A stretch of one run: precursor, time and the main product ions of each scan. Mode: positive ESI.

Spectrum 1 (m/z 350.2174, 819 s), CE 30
> 71.8179   73.2%
> 80.3944   100.0%
> 105.4485   79.9%
> 106.4923   71.8%
> 130.6920   78.7%
> 167.0686   73.9%
> 195.4899   72.2%
> 210.4694   75.5%

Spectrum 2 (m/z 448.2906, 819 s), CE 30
> 63.0416   33.1%
> 66.0368   35.9%
> 88.1119   100.0%
> 113.9405   31.6%
> 141.1720   37.3%
> 141.9528   33.3%
> 181.7894   36.6%

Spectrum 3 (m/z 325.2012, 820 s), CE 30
> 142.8852   74.2%
> 237.1079   82.7%
> 251.2002   100.0%
> 317.9791   78.2%

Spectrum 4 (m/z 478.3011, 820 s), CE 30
> 88.1120   100.0%
> 102.0432   23.6%
> 120.6350   26.1%
> 128.7865   23.8%
> 133.7966   24.3%

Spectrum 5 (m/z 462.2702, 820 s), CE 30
> 50.6558   57.1%
> 52.9939   49.3%
> 72.2664   46.3%
> 88.1121   100.0%
> 103.8108   48.9%
> 113.1646   49.3%
> 119.5363   52.6%
> 180.7488   54.3%

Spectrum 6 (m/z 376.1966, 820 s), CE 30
> 88.1124   64.2%
> 97.0650   70.6%
> 99.0435   100.0%
> 148.9750   76.9%
> 279.1212   75.8%

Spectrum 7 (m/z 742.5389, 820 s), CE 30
> 301.7721   29.0%
> 348.7466   32.0%
> 535.8547   30.6%
> 601.5169   100.0%

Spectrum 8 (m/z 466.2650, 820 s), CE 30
> 51.8131   99.7%
> 80.7676   94.4%
> 127.5987   93.2%
> 164.5463   97.5%
> 173.9100   100.0%
> 175.9355   98.4%
> 307.6514   95.1%

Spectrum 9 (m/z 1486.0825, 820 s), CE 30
> 184.0738   85.7%
> 577.5234   69.3%
> 578.5217   73.6%
> 627.5219   100.0%
> 628.5463   90.4%

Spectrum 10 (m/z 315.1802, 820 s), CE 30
> 51.0133   94.4%
> 87.4413   100.0%
> 108.9129   97.9%
> 163.6006   99.1%
> 249.0920   94.3%

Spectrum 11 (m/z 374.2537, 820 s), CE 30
> 66.0369   79.2%
> 66.9516   100.0%
> 69.0548   73.8%
> 106.0359   72.2%
> 182.9214   70.2%

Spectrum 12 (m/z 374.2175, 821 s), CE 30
> 60.7764   77.4%
> 71.3517   76.4%
> 74.0962   98.5%
> 74.1327   79.7%
> 88.1119   100.0%
> 102.2308   73.0%
> 148.1935   72.9%
> 339.4508   84.5%

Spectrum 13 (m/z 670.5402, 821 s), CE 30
> 145.0607   76.1%
> 218.0319   63.8%
> 351.2897   100.0%
> 593.8204   85.3%
> 646.4589   74.4%

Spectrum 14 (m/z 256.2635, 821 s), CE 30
> 56.0313   16.9%
> 108.9755   17.1%
> 111.0440   22.7%
> 137.0952   18.1%
> 256.2638   100.0%

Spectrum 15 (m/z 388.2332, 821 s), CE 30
> 70.0694   40.9%
> 88.0968   33.5%
> 88.1119   100.0%
> 329.3059   39.2%

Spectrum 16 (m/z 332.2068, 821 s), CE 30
> 77.4492   77.2%
> 123.4693   90.3%
> 202.6202   100.0%
> 299.2654   81.2%

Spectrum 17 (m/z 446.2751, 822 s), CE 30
> 88.1118   100.0%
> 421.7899   52.4%
> 422.0877   47.8%

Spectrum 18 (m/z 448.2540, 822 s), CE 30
> 69.9464   50.0%
> 79.9228   52.7%
> 88.1121   100.0%
> 265.2409   47.8%

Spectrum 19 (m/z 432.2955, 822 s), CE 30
> 70.3359   38.2%
> 88.1118   100.0%
> 105.8630   42.7%
> 155.8900   51.6%
> 242.5005   39.5%

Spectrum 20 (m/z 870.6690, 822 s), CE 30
> 146.9821   5.0%
> 184.0732   100.0%
> 687.5403   8.8%
> 811.5297   3.1%
> 812.6143   5.9%

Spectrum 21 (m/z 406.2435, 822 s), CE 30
> 63.3106   88.7%
> 88.3888   100.0%
> 100.7649   72.1%
> 118.5750   80.2%
> 122.9472   83.7%
> 218.9883   83.5%
> 387.0854   86.2%

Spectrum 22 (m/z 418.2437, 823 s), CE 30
> 63.8146   77.3%
> 73.1083   81.9%
> 88.1118   100.0%
> 194.8815   77.0%
> 256.3134   87.6%

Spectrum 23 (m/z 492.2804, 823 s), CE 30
> 72.9647   43.9%
> 102.1279   100.0%
> 106.9850   49.5%
> 128.0167   44.8%
> 205.9103   53.0%
> 229.0062   45.6%
> 233.8040   46.1%
> 295.9370   45.5%

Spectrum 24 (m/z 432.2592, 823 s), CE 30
> 80.9384   46.5%
> 82.9454   40.6%
> 88.1120   100.0%
> 291.0315   43.7%
> 404.1879   46.2%

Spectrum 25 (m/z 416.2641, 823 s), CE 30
> 88.1114   100.0%

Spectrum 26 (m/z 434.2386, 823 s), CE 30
> 87.8943   63.5%
> 88.1118   100.0%
> 122.9259   58.7%
> 244.7563   58.1%
> 254.7590   57.0%
> 387.0682   61.0%

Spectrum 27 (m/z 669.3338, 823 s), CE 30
> 93.1842   98.3%
> 111.8195   100.0%
> 112.9661   97.7%
> 160.9304   99.6%

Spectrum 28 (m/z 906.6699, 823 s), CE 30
> 184.0745   100.0%
> 283.0903   35.3%
> 528.3377   50.6%
> 576.1255   31.5%

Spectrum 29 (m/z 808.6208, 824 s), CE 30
> 86.0963   15.6%
> 95.0854   2.9%
> 124.9997   2.6%
> 146.9817   57.0%
> 184.0732   100.0%
> 603.5356   16.1%
> 604.5383   3.4%
> 625.5164   38.9%
> 626.5202   5.9%
> 749.5095   18.8%
> 750.5214   3.0%

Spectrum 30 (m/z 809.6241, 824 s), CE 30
> 86.0963   9.8%
> 87.1009   2.1%
> 146.9818   38.5%
> 184.0521   4.1%
> 184.0732   100.0%
> 185.0766   9.3%
> 603.5402   2.1%
> 604.5383   12.0%
> 625.5158   3.8%
> 626.5205   26.4%
> 641.5464   3.1%
> 656.0237   2.1%
> 750.5135   15.2%

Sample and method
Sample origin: Caenorhabditis elegans
MS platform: Thermo Orbitrap ID-X Tribrid
Study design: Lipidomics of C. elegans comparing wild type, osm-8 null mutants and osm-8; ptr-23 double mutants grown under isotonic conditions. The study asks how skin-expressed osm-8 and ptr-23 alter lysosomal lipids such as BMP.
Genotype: wild type
Medium: NGM plates with OP50, 51 mM NaCl
Time: day 1 adult
Method: positive mode lipidomics, C18
Material: whole worms (day 1 adults)
Data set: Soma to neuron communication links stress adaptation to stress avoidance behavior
